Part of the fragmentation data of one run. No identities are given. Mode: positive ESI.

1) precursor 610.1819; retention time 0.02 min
                mz  RelativeIntensity
-------------------------------------
           149.045                 14
           167.055                  5
           221.084                 24
           225.043                  3
           239.094                 16
           281.051                 12
           285.009                 29
           299.061                 21
           344.976                  5
           355.069                100
           400.984                  9
           415.036                 11
           418.995                  8

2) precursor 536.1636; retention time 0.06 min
                mz  RelativeIntensity
-------------------------------------
           149.045                 47
           167.055                 18
           221.084                  9
           223.063                 10
           225.042                  4
           239.095                  6
           281.051                 52
           299.061                100
           341.017                  7
           344.976                 21
           359.028                 16
           415.036                 42

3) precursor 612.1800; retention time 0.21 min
                mz  RelativeIntensity
-------------------------------------
           149.045                 25
           221.084                 25
           222.084                  7
           223.081                 10
           239.095                 17
           281.050                 11
           285.009                 26
           286.010                 12
           287.006                 23
           299.062                 19
           300.063                  7
           301.059                 16
           355.070                 65
           356.070                 42
           357.067                100
           402.982                 12
           417.034                 13
           420.993                  9

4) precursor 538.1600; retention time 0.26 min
                mz  RelativeIntensity
-------------------------------------
           149.045                 93
           150.044                 10
           151.042                 24
           167.055                 33
           169.052                 10
           221.085                 10
           239.095                 11
           281.050                 46
           282.051                 17
           283.048                 57
           299.061                 85
           300.062                 40
           301.058                100
           344.975                 19
           345.975                 12
           346.973                 46
           361.026                 19
           417.035                 32

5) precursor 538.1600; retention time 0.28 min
                mz  RelativeIntensity
-------------------------------------
           281.102                 10
           282.128                  7
           283.141                 11
           475.400                  4
           505.223                 33
           520.018                  7
           521.245                100

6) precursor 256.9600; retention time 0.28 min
                mz  RelativeIntensity
-------------------------------------
           106.911                 41
           120.155                 31
           129.129                 28
           173.129                100
           197.164                 30
           202.924                 38
           204.069                 28
           208.078                 29
           232.217                 29

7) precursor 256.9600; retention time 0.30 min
                mz  RelativeIntensity
-------------------------------------
            91.973                 16
            93.098                 15
            95.115                 17
           137.088                 19
           152.043                 14
           159.158                 16
           173.116                 83
           196.064                 19
           197.179                100
           203.110                 13
           211.247                 43
           213.135                 15
           214.197                 27
           215.188                 25
           221.226                 19
           224.276                 13
           228.283                 23
           240.292                 85

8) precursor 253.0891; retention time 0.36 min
                mz  RelativeIntensity
-------------------------------------
           113.154                  4
           138.048                 17
           141.148                  4
           153.106                 11
           154.104                  7
           155.020                  6
           155.964                  5
           195.151                 30
           196.248                 34
           211.096                  9
           225.272                  4
           234.291                  7
           235.294                100
           236.227                 21

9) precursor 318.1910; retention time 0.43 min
                mz  RelativeIntensity
-------------------------------------
           107.134                  5
           109.143                  5
           127.020                  7
           157.132                 29
           204.261                  7
           223.212                 12
           225.185                 13
           242.929                  7
           253.922                  4
           255.176                 11
           258.226                 20
           262.190                  3
           265.318                  6
           276.987                 12
           283.312                  9
           300.267                 59
           301.326                100

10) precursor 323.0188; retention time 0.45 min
                mz  RelativeIntensity
-------------------------------------
           123.041                  6
           125.152                  5
           153.186                  8
           154.075                  5
           165.085                 11
           179.163                  5
           207.043                  7
           210.984                  8
           233.105                 14
           253.203                  7
           254.109                  5
           263.127                 12
           279.130                  7
           282.115                  5
           296.708                  7
           304.092                  5
           305.260                100
           306.263                 18

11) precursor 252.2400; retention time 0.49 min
                mz  RelativeIntensity
-------------------------------------
           135.152                  6
           150.001                  9
           151.162                  6
           154.166                 28
           155.152                 44
           155.827                  6
           161.165                  4
           162.109                  8
           182.204                 12
           192.177                 12
           195.193                100
           209.100                 10
           210.165                 14
           211.237                 16
           216.179                  5
           224.275                 11
           225.153                  9
           234.211                 87

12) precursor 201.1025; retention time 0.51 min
                mz  RelativeIntensity
-------------------------------------
            98.961                  9
           101.074                  4
           111.149                  6
           113.894                  4
           129.151                 21
           142.087                 16
           143.166                 10
           151.074                 16
           157.144                  6
           160.069                100
           167.205                  8
           183.181                 85
           184.197                  7

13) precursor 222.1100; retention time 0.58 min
                mz  RelativeIntensity
-------------------------------------
           136.114                  3
           137.077                  9
           159.173                 10
           163.169                 22
           179.113                 45
           181.044                 33
           185.912                 25
           204.262                100
           205.241                 40

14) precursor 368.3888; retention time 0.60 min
                mz  RelativeIntensity
-------------------------------------
           109.134                  9
           192.229                 11
           238.233                  8
           279.077                 11
           283.090                 13
           285.879                  8
           308.066                 26
           309.092                 23
           310.386                 37
           322.049                 14
           323.161                 30
           325.130                 14
           326.691                 21
           327.303                 32
           332.414                 14
           350.266                100
           351.252                 54
           352.205                 13

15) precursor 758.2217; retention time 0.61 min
                mz  RelativeIntensity
-------------------------------------
           149.044                 59
           167.055                 31
           184.073                 17
           221.084                 39
           225.042                 31
           239.096                 18
           246.982                  6
           281.050                 59
           285.008                 17
           299.061                100
           341.017                 31
           344.978                 15
           355.069                 48
           359.028                 76
           415.037                 49
           429.089                 15
           450.093                  6
           692.092                  5

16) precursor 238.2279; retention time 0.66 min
                mz  RelativeIntensity
-------------------------------------
           124.149                100
           125.019                  7
           138.109                 74
           153.187                 13
           167.077                 18
           178.099                 13
           179.105                 10
           182.204                  4
           197.169                 78
           198.080                  5
           202.852                  5
           210.239                 10
           219.233                  8
           221.274                 18

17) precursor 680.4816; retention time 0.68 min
                mz  RelativeIntensity
-------------------------------------
           293.359                 14
           363.236                 12
           411.240                 29
           495.716                 36
           506.509                 13
           524.316                 25
           539.714                 17
           582.465                 12
           618.145                 11
           620.366                 25
           621.241                 37
           623.559                 26
           636.065                 34
           643.416                 17
           651.495                 12
           662.371                100
           663.487                 83
           667.013                 12

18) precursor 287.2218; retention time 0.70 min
                mz  RelativeIntensity
-------------------------------------
            97.128                 21
           159.109                 25
           177.183                100
           179.998                 19
           188.122                 12
           197.117                  9
           213.227                 10
           214.080                 18
           214.932                 41
           218.795                 16
           222.763                 10
           225.122                  9
           227.267                 37
           241.876                 60
           242.836                 54
           246.209                  9
           255.772                 16
           270.234                 91

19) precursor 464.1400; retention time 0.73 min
                mz  RelativeIntensity
-------------------------------------
           383.355                  3
           401.243                  5
           404.053                 15
           419.187                 27
           420.012                  4
           436.276                  3
           446.186                 35
           447.211                100

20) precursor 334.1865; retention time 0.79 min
                mz  RelativeIntensity
-------------------------------------
            99.067                 18
           101.083                 21
           113.118                 21
           141.124                 14
           149.192                 17
           171.146                 17
           208.140                 13
           209.191                 16
           235.289                 15
           271.196                 58
           272.138                 22
           274.102                 15
           289.230                 79
           292.183                 29
           293.212                 42
           299.310                 16
           316.337                100
           317.247                 70

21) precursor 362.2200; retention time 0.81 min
                mz  RelativeIntensity
-------------------------------------
            81.069                 12
           141.151                 17
           171.176                 19
           201.080                 12
           203.192                 12
           232.259                 31
           281.342                 16
           288.285                 29
           299.323                 49
           302.154                 44
           304.343                 13
           317.211                 58
           318.183                 16
           319.259                 25
           321.048                 15
           327.343                 18
           344.319                 62
           345.278                100

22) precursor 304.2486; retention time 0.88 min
                mz  RelativeIntensity
-------------------------------------
           103.113                 18
           113.091                 25
           164.861                  9
           181.067                  4
           223.092                 12
           244.168                 32
           244.894                 40
           247.290                 12
           260.301                 20
           262.308                 13
           269.205                 64
           287.308                100

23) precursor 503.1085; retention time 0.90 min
                mz  RelativeIntensity
-------------------------------------
           125.081                  7
           281.279                100
           341.208                 26
           363.229                 12
           405.242                  8
           415.214                 29
           439.402                 18
           440.386                 10
           441.392                  9
           443.176                 31
           445.475                 22
           457.843                 18
           458.993                 12
           467.354                  9
           468.390                  8
           484.771                 33
           485.723                 72
           486.524                 22

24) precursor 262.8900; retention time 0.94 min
                mz  RelativeIntensity
-------------------------------------
           137.976                  6
           187.169                  7
           221.103                  5
           222.101                  5
           228.288                  3
           235.295                 13
           236.051                  3
           244.282                  7
           245.275                100

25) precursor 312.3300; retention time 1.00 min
                mz  RelativeIntensity
-------------------------------------
           138.979                  6
           167.910                  5
           178.163                  4
           182.185                  4
           191.187                  7
           209.093                  3
           211.796                  5
           224.207                  8
           228.167                  3
           238.217                  4
           254.227                 23
           256.276                  7
           266.331                  6
           267.126                  7
           270.931                  4
           293.297                  8
           294.307                100
           295.267                 39

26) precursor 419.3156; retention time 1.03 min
                mz  RelativeIntensity
-------------------------------------
           127.106                 44
           149.111                 12
           179.142                 10
           279.182                 13
           288.180                 11
           293.342                 22
           299.150                 25
           303.215                 12
           321.311                 15
           347.348                 17
           359.185                 56
           360.119                 18
           374.877                 32
           376.115                 13
           377.048                 33
           378.134                 14
           401.257                100
           402.260                 53

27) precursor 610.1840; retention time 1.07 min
                mz  RelativeIntensity
-------------------------------------
           149.045                 15
           167.055                  6
           221.084                 25
           239.095                 16
           281.051                 12
           285.009                 29
           299.062                 21
           344.976                  5
           355.070                100
           400.985                  8
           415.036                  9
           418.995                  9

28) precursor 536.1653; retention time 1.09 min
                mz  RelativeIntensity
-------------------------------------
           149.045                 46
           167.055                 19
           221.084                 10
           223.063                 10
           225.043                  4
           239.095                  7
           281.051                 50
           299.062                100
           341.017                  8
           344.976                 21
           359.029                 16
           415.036                 44
           503.108                  3

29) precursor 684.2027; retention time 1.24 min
                mz  RelativeIntensity
-------------------------------------
           149.045                 26
           167.055                  9
           221.084                 33
           223.063                  5
           225.043                 26
           239.095                 19
           281.051                 10
           285.009                 19
           299.061                 17
           341.017                 39
           355.069                 55
           359.028                100
           400.984                  8
           418.995                  6
           429.088                 33
           475.001                  3

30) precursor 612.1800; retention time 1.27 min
                mz  RelativeIntensity
-------------------------------------
           149.045                 24
           167.055                 11
           221.084                 27
           223.080                 10
           239.095                 18
           241.092                  9
           281.051                 11
           283.048                  9
           285.009                 26
           287.007                 22
           299.062                 22
           301.058                 18
           355.069                 65
           356.070                 39
           357.067                100
           402.983                 12
           417.035                  9
           420.994                 10

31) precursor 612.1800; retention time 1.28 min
                mz  RelativeIntensity
-------------------------------------
           221.185                  4
           281.196                  5
           282.154                  5
           355.193                 58
           356.234                 43
           357.215                100
           358.186                  3
           371.262                  4
           373.335                  5
           491.286                  3
           579.325                  7
           594.300                  7
           595.306                  6

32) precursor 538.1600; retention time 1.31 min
                mz  RelativeIntensity
-------------------------------------
           149.045                 90
           150.044                  9
           151.041                 29
           167.055                 35
           221.084                  9
           223.065                  9
           225.043                 11
           281.051                 48
           282.051                 16
           283.048                 54
           299.061                 89
           300.062                 36
           301.058                100
           344.975                 16
           345.978                 14
           346.974                 44
           361.026                 15
           417.034                 28

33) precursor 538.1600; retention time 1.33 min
                mz  RelativeIntensity
-------------------------------------
           281.140                  6
           282.128                  6
           283.062                 15
           505.209                 34
           520.095                  6
           521.282                100

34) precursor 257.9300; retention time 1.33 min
                mz  RelativeIntensity
-------------------------------------
           134.101                  6
           136.932                  9
           156.113                  7
           173.127                  9
           213.823                  7
           214.957                  9
           230.292                  7
           257.933                100

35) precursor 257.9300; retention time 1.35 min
                mz  RelativeIntensity
-------------------------------------
            97.135                  6
           125.085                 14
           171.175                  9
           185.095                  6
           197.225                 15
           198.158                 13
           200.070                 22
           213.098                 14
           215.230                  6
           216.232                 12
           217.014                 35
           221.138                 13
           223.136                 31
           228.262                  8
           239.223                 72
           240.239                100
           241.206                 83
           241.986                 19

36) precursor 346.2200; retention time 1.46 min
                mz  RelativeIntensity
-------------------------------------
           108.009                  7
           137.183                  7
           207.167                  7
           215.065                  7
           216.253                 27
           233.157                  9
           239.133                  8
           257.094                  7
           265.120                 20
           283.350                 26
           286.177                 23
           287.154                 29
           301.157                 46
           302.223                  7
           310.317                  6
           311.169                 10
           323.701                  9
           329.266                100

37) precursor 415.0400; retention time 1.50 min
                mz  RelativeIntensity
-------------------------------------
           221.211                  9
           298.895                 10
           305.375                 10
           314.149                  8
           317.185                 23
           325.242                  7
           327.014                 11
           351.372                 14
           352.383                 10
           355.100                 53
           359.152                  7
           369.326                 12
           370.770                  9
           373.099                  7
           379.156                  9
           397.314                100
           398.372                 21
           407.134                 13

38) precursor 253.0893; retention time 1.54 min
                mz  RelativeIntensity
-------------------------------------
           138.123                 28
           153.196                 15
           155.064                  9
           179.083                  8
           182.071                  5
           193.058                 10
           197.232                  5
           207.192                 10
           209.196                  4
           235.247                100
           236.285                 29

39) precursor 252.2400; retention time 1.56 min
                mz  RelativeIntensity
-------------------------------------
           138.826                 30
           141.185                 20
           153.933                 21
           155.142                 56
           178.160                  4
           181.008                100
           207.159                 16
           210.206                 21
           211.197                 18
           233.275                 14

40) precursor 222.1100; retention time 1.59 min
                mz  RelativeIntensity
-------------------------------------
           152.132                 14
           162.061                  5
           165.105                 25
           178.205                100
           180.063                 30
           181.065                 21
           187.074                  7
           195.127                  4
           203.087                 16
           204.142                 39
           205.169                  6

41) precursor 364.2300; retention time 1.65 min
                mz  RelativeIntensity
-------------------------------------
           115.111                 11
           125.167                  4
           149.081                 11
           169.206                 30
           244.188                  7
           246.986                 34
           248.211                 32
           251.216                 19
           261.237                  5
           266.224                 18
           283.279                  4
           285.091                  4
           301.211                 34
           304.104                 14
           318.725                 11
           329.313                  9
           346.163                100
           347.266                 52

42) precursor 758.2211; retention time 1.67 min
                mz  RelativeIntensity
-------------------------------------
           106.917                  5
           149.045                 57
           167.056                 19
           184.072                 10
           221.084                 31
           225.042                 30
           239.095                 19
           281.050                 50
           285.008                 13
           299.061                100
           341.017                 36
           344.978                 18
           355.070                 38
           359.028                 74
           415.036                 43
           429.093                  8
           629.817                  5
           675.083                  6

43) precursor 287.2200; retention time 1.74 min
                mz  RelativeIntensity
-------------------------------------
           125.000                  4
           128.954                  9
           160.976                  6
           177.067                100
           224.966                  8
           231.096                  3

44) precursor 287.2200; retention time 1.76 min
                mz  RelativeIntensity
-------------------------------------
           128.958                 28
           150.859                 26
           165.019                 18
           177.224                100
           187.089                 26
           193.208                 24
           203.099                 27
           214.247                 25
           223.283                 17
           225.134                 45
           227.066                 72
           241.281                 34
           245.169                 79
           247.735                 16
           251.283                 16
           252.217                 39
           271.318                 30
           282.969                 21

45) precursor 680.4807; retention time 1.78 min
                mz  RelativeIntensity
-------------------------------------
           492.204                 11
           541.498                 16
           564.701                 28
           567.872                 14
           582.306                 28
           592.530                 11
           606.315                 15
           617.506                 12
           618.219                 12
           620.377                 13
           621.093                 13
           622.573                 14
           624.683                 24
           635.940                 22
           650.210                 15
           659.806                 18
           662.759                100
           663.723                 22

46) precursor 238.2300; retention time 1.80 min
                mz  RelativeIntensity
-------------------------------------
           124.107                 30
           138.164                 29
           140.132                  3
           164.163                  4
           166.185                100
           179.141                  3
           196.243                  3
           197.057                 26
           220.215                 16
           221.142                  6

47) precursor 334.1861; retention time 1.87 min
                mz  RelativeIntensity
-------------------------------------
            97.068                 10
           113.090                 15
           167.200                 13
           167.923                  8
           171.208                  8
           237.111                  9
           241.290                 14
           243.290                 17
           249.178                  9
           259.261                 11
           271.254                 85
           274.229                 22
           289.291                 21
           293.142                 19
           299.133                 32
           316.388                 77
           317.279                100
           319.913                 17

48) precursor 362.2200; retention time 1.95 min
                mz  RelativeIntensity
-------------------------------------
           232.252                 62
           252.257                 11
           264.300                 14
           274.240                  9
           281.284                 31
           285.128                 30
           302.217                 53
           303.138                 22
           314.991                 14
           317.339                 90
           318.279                 22
           319.247                 23
           319.956                 12
           327.218                 22
           334.705                 14
           344.383                 99
           345.303                100
           354.173                 16

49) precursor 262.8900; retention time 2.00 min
                mz  RelativeIntensity
-------------------------------------
           161.193                  9
           164.922                  7
           179.207                  6
           183.211                  5
           188.949                  9
           190.049                  5
           193.247                  6
           200.145                  6
           201.162                  6
           205.197                  8
           220.142                  9
           221.155                 10
           222.093                  7
           227.282                  8
           244.309                  9
           245.286                100
           246.122                 14
           248.278                  8

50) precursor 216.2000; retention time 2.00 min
                mz  RelativeIntensity
-------------------------------------
           148.091                  4
           164.102                  4
           198.185                100

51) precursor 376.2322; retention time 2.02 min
                mz  RelativeIntensity
-------------------------------------
            96.086                 16
           122.093                 14
           156.044                 30
           161.189                 16
           186.956                 15
           274.890                 20
           296.863                100
           314.874                 50
           335.333                 16
           372.199                 17

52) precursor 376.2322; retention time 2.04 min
                mz  RelativeIntensity
-------------------------------------
           139.883                  5
           243.017                  6
           257.220                 11
           279.199                  5
           287.197                  6
           289.350                  7
           302.321                  9
           314.393                 19
           315.328                 11
           317.085                 68
           318.015                 16
           332.398                 16
           335.045                 28
           341.380                 15
           342.289                 14
           349.368                  4
           359.346                100
           360.412                 12

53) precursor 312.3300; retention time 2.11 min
                mz  RelativeIntensity
-------------------------------------
           137.935                 62
           151.109                 59
           164.951                 31
           166.106                 63
           167.924                 29
           208.188                 58
           211.155                 18
           213.143                 66
           215.192                 90
           221.834                 65
           224.142                 51
           227.840                 25
           234.164                 24
           238.291                 44
           243.759                 37
           250.937                 68
           254.285                 96
           285.711                100

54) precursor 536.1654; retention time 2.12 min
                mz  RelativeIntensity
-------------------------------------
           149.045                 47
           167.055                 20
           221.084                 10
           223.063                 10
           225.042                  4
           239.094                  6
           281.051                 53
           299.061                100
           341.017                  8
           344.976                 20
           359.028                 17
           415.036                 44

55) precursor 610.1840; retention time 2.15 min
                mz  RelativeIntensity
-------------------------------------
           149.045                 16
           167.055                  5
           221.084                 26
           239.094                 15
           281.051                 14
           285.009                 28
           299.061                 22
           344.976                  5
           355.069                100
           400.984                 10
           415.036                 11
           418.995                  8

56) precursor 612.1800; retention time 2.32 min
                mz  RelativeIntensity
-------------------------------------
           149.045                 21
           221.084                 29
           223.080                  9
           239.095                 19
           241.091                  8
           281.051                 10
           285.009                 25
           286.009                 12
           287.007                 19
           299.061                 16
           300.062                  8
           301.058                 13
           355.070                 62
           356.069                 35
           357.067                100
           402.981                 12
           417.035                 12
           420.993                 10

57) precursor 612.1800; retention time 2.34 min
                mz  RelativeIntensity
-------------------------------------
           221.080                  3
           281.193                  4
           283.183                  4
           355.231                 55
           356.227                 38
           357.215                100
           358.087                  4
           373.311                  7
           579.370                  6
           594.563                  5
           595.374                  9

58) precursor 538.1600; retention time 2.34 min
                mz  RelativeIntensity
-------------------------------------
           149.045                 78
           151.041                 21
           167.055                 29
           221.083                  9
           281.051                 49
           282.051                 23
           283.048                 53
           299.061                 84
           300.062                 40
           301.059                100
           343.016                 10
           344.975                 15
           346.974                 26
           359.027                 10
           361.026                 19
           415.036                 10
           416.039                 10
           417.034                 77

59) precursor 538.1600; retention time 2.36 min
                mz  RelativeIntensity
-------------------------------------
           281.184                  6
           283.163                 11
           505.243                 43
           521.273                100
           521.978                  4

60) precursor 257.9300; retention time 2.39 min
                mz  RelativeIntensity
-------------------------------------
           111.011                  7
           123.034                  9
           173.130                 10
           214.955                  8
           214.962                 10
           221.887                  8
           223.134                  9
           230.122                  8
           257.932                100

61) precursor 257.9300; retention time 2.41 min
                mz  RelativeIntensity
-------------------------------------
           125.831                  6
           126.835                  5
           143.021                  8
           158.097                  6
           196.060                  5
           197.026                 25
           198.232                 24
           199.233                 20
           201.186                  6
           211.213                 16
           212.154                  7
           213.255                  6
           216.994                 36
           223.279                 59
           237.966                 21
           239.168                 18
           240.301                100
           241.208                 81

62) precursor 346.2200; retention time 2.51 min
                mz  RelativeIntensity
-------------------------------------
           199.143                 11
           219.126                 11
           223.180                 10
           241.273                  7
           243.236                 13
           253.112                  9
           265.278                  7
           283.289                 53
           286.184                 16
           287.125                 20
           295.297                 16
           300.223                 13
           301.322                 60
           302.354                 22
           304.855                 15
           311.310                 18
           328.260                 62
           329.269                100

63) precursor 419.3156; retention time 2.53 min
                mz  RelativeIntensity
-------------------------------------
           211.232                 10
           276.220                 12
           290.261                 14
           298.913                 15
           322.091                 84
           323.104                 10
           339.244                 21
           343.316                 14
           357.345                100
           358.099                 13
           362.277                 13
           375.416                 68
           376.274                 15
           377.205                 19
           385.337                 21
           402.343                 80
           403.302                 57
           408.956                 14

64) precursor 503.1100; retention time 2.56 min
                mz  RelativeIntensity
-------------------------------------
           221.232                 18
           281.160                100
           299.292                  7
           363.245                  7
           367.291                 13
           405.071                 38
           415.219                 39
           421.467                 14
           423.224                  6
           440.484                 22
           442.919                  6
           445.317                 14
           459.564                 14
           466.338                  7
           467.559                  9
           470.400                  7
           485.454                 60
           486.227                 19

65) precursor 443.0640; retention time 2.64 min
                mz  RelativeIntensity
-------------------------------------
           179.122                  4
           195.100                  4
           241.277                  4
           266.280                  5
           284.203                 13
           323.361                  5
           345.222                 17
           351.281                  5
           353.225                  8
           380.448                  5
           385.370                  7
           397.200                100
           398.185                 15
           399.234                  6
           415.321                  6
           425.338                 42
           426.386                  6
           434.830                 13

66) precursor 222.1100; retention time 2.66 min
                mz  RelativeIntensity
-------------------------------------
           123.130                  5
           176.215                  4
           178.200                100
           179.094                 19
           181.166                  8
           194.055                 26
           204.204                 74
           204.977                  7

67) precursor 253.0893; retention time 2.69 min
                mz  RelativeIntensity
-------------------------------------
           138.101                 12
           139.116                  6
           154.169                  3
           155.189                  3
           180.203                 21
           181.229                 14
           189.124                  3
           193.134                  4
           195.187                 13
           197.214                  3
           211.217                  6
           217.228                  7
           225.187                  6
           234.245                  4
           235.203                100
           236.295                 12

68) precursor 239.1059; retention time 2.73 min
                mz  RelativeIntensity
-------------------------------------
           121.123                  6
           131.107                 14
           133.159                 30
           139.182                 15
           155.117                 39
           156.079                  4
           161.068                  6
           167.105                 11
           177.211                 17
           179.194                 14
           181.225                  9
           182.071                  5
           193.218                 16
           207.215                 23
           211.184                 25
           220.236                  7
           221.195                100
           222.131                 14

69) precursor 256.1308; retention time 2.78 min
                mz  RelativeIntensity
-------------------------------------
           156.138                 12
           174.149                100
           256.131                 26

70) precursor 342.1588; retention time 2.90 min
                mz  RelativeIntensity
-------------------------------------
           213.115                 24
           286.243                  3
           297.287                 15
           307.273                  3
           310.323                  3
           325.238                100
           326.011                  3
           333.793                  3

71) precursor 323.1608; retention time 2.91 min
                mz  RelativeIntensity
-------------------------------------
           102.091                  4
           123.117                  4
           220.108                 15
           221.092                  8
           222.076                  4
           238.119                  5
           239.103                100
           260.112                  5
           304.166                  9
           305.169                  5

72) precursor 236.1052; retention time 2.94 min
                mz  RelativeIntensity
-------------------------------------
            97.089                 31
           150.031                  4
           154.123                  7
           177.055                  3
           178.063                 61
           190.063                  2
           219.102                 37
           236.104                100

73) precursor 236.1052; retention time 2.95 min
                mz  RelativeIntensity
-------------------------------------
            97.134                 12
           154.196                 12
           218.258                 20
           219.213                100
           220.012                  7

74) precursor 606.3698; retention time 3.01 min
                mz  RelativeIntensity
-------------------------------------
           571.530                  6
           588.569                  8
           589.582                100
           598.055                 64

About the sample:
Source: Homo sapiens
Acquired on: LTQ Orbitrap Velos
Study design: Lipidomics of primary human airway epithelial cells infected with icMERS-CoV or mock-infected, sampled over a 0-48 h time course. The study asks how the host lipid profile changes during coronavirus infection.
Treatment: icMERS-CoV infection
Method: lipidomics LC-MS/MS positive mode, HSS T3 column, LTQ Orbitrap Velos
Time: 48 h
Material: primary human airway epithelial cells
Study: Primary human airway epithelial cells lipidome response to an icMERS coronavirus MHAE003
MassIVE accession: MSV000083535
